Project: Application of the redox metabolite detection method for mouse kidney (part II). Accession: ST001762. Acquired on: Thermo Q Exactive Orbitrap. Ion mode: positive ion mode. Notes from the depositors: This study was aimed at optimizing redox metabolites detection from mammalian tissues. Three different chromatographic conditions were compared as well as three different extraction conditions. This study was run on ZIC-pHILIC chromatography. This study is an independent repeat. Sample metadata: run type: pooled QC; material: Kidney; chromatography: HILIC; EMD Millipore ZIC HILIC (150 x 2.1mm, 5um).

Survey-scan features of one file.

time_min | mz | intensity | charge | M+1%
13.56 | 223.063 | 3.7e4 | - | -
13.56 | 265.056 | 3.6e4 | - | -
13.56 | 217.950 | 3.5e4 | - | -
13.59 | 201.160 | 3.5e4 | - | -
13.59 | 187.144 | 3.4e4 | - | -
13.63 | 302.868 | 5.2e4 | - | -
13.63 | 252.134 | 4.7e4 | - | -
13.63 | 160.133 | 3.9e4 | - | -
13.63 | 266.966 | 3.6e4 | - | -
13.67 | 158.913 | 3.8e4 | - | -
13.67 | 223.096 | 3.5e4 | - | -
13.70 | 325.160 | 3.1e5 | 1 | 14
13.70 | 347.142 | 1.2e5 | - | -
13.70 | 96.957 | 1.2e5 | - | -
13.74 | 170.117 | 4.6e4 | - | -
13.74 | 154.948 | 4.5e4 | - | -
13.74 | 178.123 | 4.1e4 | - | -
13.74 | 230.139 | 3.9e4 | - | -
13.74 | 152.071 | 3.7e4 | - | -
13.74 | 189.123 | 3.6e4 | - | -
13.78 | 162.929 | 3.9e5 | - | -
13.78 | 238.898 | 3.9e4 | - | -
13.78 | 200.128 | 3.4e4 | - | -
13.81 | 156.102 | 3.5e4 | - | -
13.85 | 452.881 | 4.5e4 | - | -
13.85 | 340.882 | 4.5e4 | - | -
13.85 | 292.201 | 3.5e4 | - | -
13.89 | 714.560 | 2.6e5 | - | -
13.89 | 779.519 | 1.2e5 | - | -
13.89 | 779.609 | 1.1e5 | - | -
13.89 | 517.429 | 4.9e4 | - | -
13.89 | 157.170 | 4.9e4 | - | -
13.89 | 371.315 | 4.2e4 | - | -
13.89 | 294.227 | 4.2e4 | - | -
13.92 | 130.933 | 7.7e4 | - | -
13.92 | 304.899 | 4.0e4 | - | -
13.96 | 659.747 | 1.1e5 | - | -
13.96 | 266.914 | 4.5e4 | - | -
13.96 | 250.086 | 3.4e4 | - | -
13.99 | 162.112 | 4.5e5 | - | -
13.99 | 104.107 | 3.3e5 | - | -
13.99 | 118.086 | 2.4e5 | - | -
13.99 | 132.077 | 2.3e5 | - | -
13.99 | 184.073 | 1.6e5 | - | -
13.99 | 779.702 | 1.2e5 | - | -
13.99 | 714.977 | 1.1e5 | - | -
13.99 | 659.670 | 1.1e5 | - | -
13.99 | 659.902 | 8.0e4 | - | -
13.99 | 170.093 | 5.4e4 | - | -
13.99 | 250.891 | 3.8e4 | - | -
13.99 | 199.123 | 3.6e4 | - | -
14.02 | 160.076 | 2.6e5 | - | -
14.02 | 659.825 | 1.5e5 | - | -
14.02 | 933.465 | 1.3e5 | - | -
14.02 | 177.102 | 1.1e5 | - | -
14.02 | 933.404 | 9.8e4 | - | -
14.02 | 307.161 | 8.0e4 | - | -
14.02 | 991.867 | 7.8e4 | - | -
14.02 | 147.076 | 6.6e4 | - | -
14.02 | 714.393 | 6.5e4 | - | -
14.02 | 148.060 | 5.6e4 | - | -
14.02 | 178.903 | 4.9e4 | - | -
14.02 | 348.070 | 4.7e4 | - | -
14.02 | 180.087 | 4.1e4 | - | -
14.02 | 201.160 | 3.9e4 | - | -
14.02 | 222.112 | 3.8e4 | - | -
14.02 | 256.263 | 3.6e4 | - | -
14.02 | 309.165 | 3.6e4 | - | -
14.04 | 714.476 | 1.3e5 | 3 | 202
14.04 | 715.060 | 1.2e5 | - | -
14.04 | 991.680 | 1.1e5 | - | -
14.04 | 236.897 | 7.8e4 | - | -
14.04 | 933.228 | 7.2e4 | - | -
14.04 | 779.884 | 4.0e4 | - | -
14.07 | 714.727 | 2.2e5 | - | -
14.07 | 881.494 | 8.8e4 | - | -
14.07 | 231.069 | 8.5e4 | - | -
14.07 | 659.593 | 8.1e4 | - | -
14.07 | 779.336 | 7.6e4 | - | -
14.07 | 933.640 | 7.3e4 | - | -
14.07 | 881.660 | 6.9e4 | - | -
14.07 | 139.050 | 6.6e4 | - | -
14.09 | 260.171 | 1.7e5 | - | -
14.09 | 881.550 | 8.3e4 | - | -
14.09 | 120.972 | 6.6e4 | - | -
14.09 | 84.081 | 4.7e4 | - | -
14.09 | 457.158 | 4.2e4 | - | -
14.09 | 779.245 | 3.9e4 | - | -
14.09 | 492.404 | 3.4e4 | - | -
14.09 | 331.016 | 3.4e4 | - | -
14.12 | 714.644 | 3.1e5 | - | -
14.12 | 169.095 | 2.1e5 | - | -
14.12 | 714.894 | 1.8e5 | - | -
14.12 | 933.345 | 1.2e5 | - | -
14.12 | 991.616 | 9.7e4 | - | -
14.12 | 779.429 | 8.8e4 | - | -
14.12 | 933.582 | 8.7e4 | - | -
14.12 | 933.169 | 8.1e4 | - | -
14.12 | 226.086 | 5.0e4 | - | -
14.12 | 755.803 | 4.8e4 | - | -
